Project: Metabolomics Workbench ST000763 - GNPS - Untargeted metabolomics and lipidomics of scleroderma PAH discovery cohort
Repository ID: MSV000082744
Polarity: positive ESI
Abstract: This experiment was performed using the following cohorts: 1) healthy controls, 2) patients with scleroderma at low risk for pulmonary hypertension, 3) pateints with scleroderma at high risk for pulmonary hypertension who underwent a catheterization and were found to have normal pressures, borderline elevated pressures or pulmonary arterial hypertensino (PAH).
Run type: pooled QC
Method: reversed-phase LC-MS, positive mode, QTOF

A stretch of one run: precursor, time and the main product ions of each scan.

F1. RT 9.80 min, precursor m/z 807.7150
strong (>30%): 807.712
medium (5-30%): 184.072 495.444 519.439 521.462 547.469 575.502
weak (<5%): 59.063 95.086 493.416 493.433 508.435 524.482 527.469 548.480 549.484 576.489 601.521 603.547 605.538 748.573 748.625 772.706 789.801

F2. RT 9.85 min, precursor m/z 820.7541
strong (>30%): 520.445 521.453 522.461 523.465 547.466 548.477 549.480 574.493 575.497 602.525 603.527 803.705
medium (5-30%): 519.441 545.456 546.461 573.490 576.508 577.512 601.519 785.692
weak (<5%): 263.236 264.242 524.478 525.480 550.495 551.498 818.115

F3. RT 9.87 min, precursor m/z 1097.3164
strong (>30%): 1097.320
weak (<5%): 59.063 849.715

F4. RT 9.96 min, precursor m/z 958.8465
strong (>30%): 876.707
weak (<5%): 611.496 613.521 637.518 900.720 941.758

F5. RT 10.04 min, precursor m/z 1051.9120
strong (>30%): 1051.916
medium (5-30%): 184.073 1033.920
weak (<5%): 264.267 265.265 632.632 633.626 637.467 767.648 769.661 795.694 991.676 1000.799 1000.835 1016.827 1033.866

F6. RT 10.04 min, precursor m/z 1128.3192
strong (>30%): 1128.315
medium (5-30%): 355.070 429.087
weak (<5%): 147.064 207.029 221.085 266.999 281.049 295.102 341.014 369.119 415.032 503.106 577.118 651.135 1095.267 1111.284 1111.320

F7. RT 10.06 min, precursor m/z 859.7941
strong (>30%): 560.475 561.489 562.492 564.509 599.504 600.507 602.523 842.732
medium (5-30%): 339.290 559.474 563.504 573.485 574.492 575.504 576.507 578.524 585.486 586.491 587.504 588.505 601.519 824.725
weak (<5%): 261.222 263.237 337.275 338.277 340.297 571.474 572.474 590.523 758.576 841.728 841.825 857.006

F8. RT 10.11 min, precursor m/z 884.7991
strong (>30%): 585.486 587.504 589.519 597.488 599.503 867.745
medium (5-30%): 261.222 561.489 563.505 575.503 580.829 601.518 603.536 611.504 613.516 625.519 849.732 866.832
weak (<5%): 243.210 263.236 264.268 317.246 325.275 327.291 337.273 339.288 535.472 573.490 579.821 581.838 591.534 610.595 612.885 627.537 881.944

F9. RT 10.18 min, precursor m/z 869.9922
strong (>30%): 554.526 589.603 782.595 852.823
medium (5-30%): 264.276 574.497 782.552

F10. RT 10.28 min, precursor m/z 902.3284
strong (>30%): 597.859 902.320
medium (5-30%): 578.521 579.523 580.524 613.892 884.763
weak (<5%): 204.179 287.243 288.241 339.282 340.292 576.495 577.509 596.845 596.872 598.869 600.506 601.508 602.509 603.529 605.548 606.535 612.874 626.537 627.516 627.533 628.530 885.758 892.737 900.769

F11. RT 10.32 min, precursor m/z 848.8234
strong (>30%): 549.486 551.502 575.501 577.517
medium (5-30%): 603.534 831.743
weak (<5%): 239.237 263.237 313.274 547.472 846.056

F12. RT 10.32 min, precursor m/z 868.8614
strong (>30%): 264.268 549.484 551.497 575.501 577.512 586.590 612.609
medium (5-30%): 262.254 520.492 547.468 603.532 848.763
weak (<5%): 603.546

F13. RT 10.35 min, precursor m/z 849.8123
strong (>30%): 551.505 552.507 575.505 576.508
medium (5-30%): 549.488 550.492 577.521 578.522 604.536
weak (<5%): 313.274 548.476 603.534 832.746

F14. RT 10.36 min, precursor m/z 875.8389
strong (>30%): 575.503 576.506 577.517 578.521 601.518 602.522 858.763
medium (5-30%): 263.237 603.537 604.536 840.754
weak (<5%): 239.237 245.227 264.241 265.253 313.275 339.291 574.491 872.990

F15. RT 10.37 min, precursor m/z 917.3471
strong (>30%): 612.885 613.892 917.345
medium (5-30%): 611.880 614.896

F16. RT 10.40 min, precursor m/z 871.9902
strong (>30%): 572.483 572.574 573.494 574.481 574.589 575.499 601.512 854.747
medium (5-30%): 184.066 250.254 252.269 549.486 574.516 574.622 576.505 589.515 591.540 597.500 598.491 598.570 599.496 600.502 600.611 615.621 854.723 854.841 854.861

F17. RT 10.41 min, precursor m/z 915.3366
strong (>30%): 610.875 611.881 915.336
medium (5-30%): 612.887 613.892
weak (<5%): 609.867 614.895 896.870

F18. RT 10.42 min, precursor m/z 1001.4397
strong (>30%): 1001.436
weak (<5%): 55.055 83.084 88.114 100.114 101.117 102.128 103.136 116.149 355.072 652.525 653.546 654.557 655.574 656.570 700.533 895.870 984.797 984.832

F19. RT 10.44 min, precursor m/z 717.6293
strong (>30%): 369.352 370.354 371.358 717.623
medium (5-30%): 184.075 372.360 700.592
weak (<5%): 121.101 123.111 135.114 136.124 147.117 148.117 149.126 161.130 162.138 163.141 166.170 179.179 202.170 244.212 259.238

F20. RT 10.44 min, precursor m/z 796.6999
strong (>30%): 100.111 523.479 551.503
medium (5-30%): 83.091 184.074 239.230 367.193 368.193 495.434 495.453 579.548 794.067
weak (<5%): 123.115 407.322 523.512 655.584

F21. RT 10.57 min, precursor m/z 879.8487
strong (>30%): 578.521 579.526 580.530 604.538 605.542 606.545
medium (5-30%): 576.505 577.514 581.540 582.544 603.533 862.785
weak (<5%): 575.503 607.558

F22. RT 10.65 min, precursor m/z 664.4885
strong (>30%): 369.353
medium (5-30%): 161.130 552.336 608.386 629.524 629.542 647.406
weak (<5%): 102.125 135.114 175.142 647.531

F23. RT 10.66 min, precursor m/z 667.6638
strong (>30%): 369.352 370.355
weak (<5%): 135.117 147.117 161.132 175.148 243.211

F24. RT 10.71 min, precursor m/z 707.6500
strong (>30%): 184.077 369.354
medium (5-30%): 59.064 185.078 690.703

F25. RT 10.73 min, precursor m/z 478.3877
strong (>30%): 88.113
medium (5-30%): 337.266
weak (<5%): 88.078 476.813

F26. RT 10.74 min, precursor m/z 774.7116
strong (>30%): 774.703
medium (5-30%): 100.112 184.072 346.212
weak (<5%): 83.086 185.075 345.210 345.225

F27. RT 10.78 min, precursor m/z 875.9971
strong (>30%): 575.502 576.505 577.520 578.522 601.520 602.522
medium (5-30%): 604.528 858.772 858.871
weak (<5%): 263.236 574.491 574.597 591.528 602.620 603.529 760.583 840.738 857.756 858.739

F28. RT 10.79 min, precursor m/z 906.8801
strong (>30%): 604.538 605.543 606.553 607.557
medium (5-30%): 577.518 578.523 579.526 603.534 608.571 609.573 632.569 633.578 889.813
weak (<5%): 576.505 631.564 903.940

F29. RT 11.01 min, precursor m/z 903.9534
strong (>30%): 603.532 604.536
medium (5-30%): 601.521 602.522 605.545 606.555 886.783
weak (<5%): 575.493 630.556 886.814

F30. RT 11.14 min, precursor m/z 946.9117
strong (>30%): 575.503 647.598 649.613 673.613
medium (5-30%): 547.475 561.488 577.520 589.520 603.537 605.553 645.582 659.598 675.627 687.632
weak (<5%): 263.236 549.486 661.622 701.648 929.859

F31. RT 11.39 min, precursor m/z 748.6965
strong (>30%): 748.694
medium (5-30%): 100.113 184.072 369.351
weak (<5%): 55.055 83.085 203.186 319.189 320.190 369.371 370.346 370.362 380.212 385.270 430.382 607.524 607.559 629.513 629.537 671.597 713.625 731.602 731.633 731.782 731.807

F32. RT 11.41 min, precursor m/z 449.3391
strong (>30%): 59.063 389.024 449.334
medium (5-30%): 84.082 88.115 100.115 149.046 233.068 342.984 350.342 362.215 366.176 369.308 391.218
weak (<5%): 368.347 389.127

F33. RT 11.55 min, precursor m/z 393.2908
strong (>30%): 149.022 150.027 151.029 297.918 393.294
medium (5-30%): 167.034 168.037 169.037 250.120 255.917 266.142 271.942 272.944 280.162 281.163 287.894 288.899 296.919 310.146 310.182 315.016 315.928 332.955 332.999 333.023 348.982
weak (<5%): 71.085 84.084 100.114 279.163 306.217 310.131 349.017 374.943 374.974 376.247

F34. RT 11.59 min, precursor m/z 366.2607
strong (>30%): 88.113 279.092
medium (5-30%): 201.046
weak (<5%): 88.076 181.060 223.107 282.180 324.183 348.979

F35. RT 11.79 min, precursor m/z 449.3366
strong (>30%): 59.063 449.343
weak (<5%): 88.113 350.346 366.194 366.221 367.164 407.184

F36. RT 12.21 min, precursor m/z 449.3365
strong (>30%): 59.063 449.340
medium (5-30%): 366.214
weak (<5%): 88.113 388.950

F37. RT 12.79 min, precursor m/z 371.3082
strong (>30%): 59.063 88.112 129.056 266.999
medium (5-30%): 101.059 102.129 105.033 111.046 244.989 251.016 311.030 354.181 355.069
weak (<5%): 224.144 269.043 284.172 288.141

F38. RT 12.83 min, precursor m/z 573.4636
strong (>30%): 573.469
medium (5-30%): 59.063 415.271 455.226 471.143 490.258 513.172 522.286
weak (<5%): 177.006 181.088 183.186 261.112 408.136 428.915 437.214 453.202 466.204 490.283 513.155 513.214 538.327

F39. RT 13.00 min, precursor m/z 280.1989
strong (>30%): 98.976 149.024 150.027 158.997 159.033 160.000 160.036 202.050
medium (5-30%): 99.980 113.060 127.089 158.015 160.987 174.058 196.108 201.047 206.087 219.055 220.023 220.059 220.095 238.154 252.169
weak (<5%): 137.036 154.059 159.909 162.036 173.054 179.081 184.044 196.146 197.092 210.127 219.088 219.968 263.146

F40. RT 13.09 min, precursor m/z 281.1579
strong (>30%): 98.976 100.975 101.950 160.988 221.044 239.153
medium (5-30%): 62.982 84.080 97.988 99.977 127.085 150.027 151.030 158.993 159.032 160.037 161.035 162.032 178.893 180.066 197.097 198.076 198.125 202.054 203.052 220.940 220.956 220.969 221.014 221.093 222.047
weak (<5%): 155.119 195.987
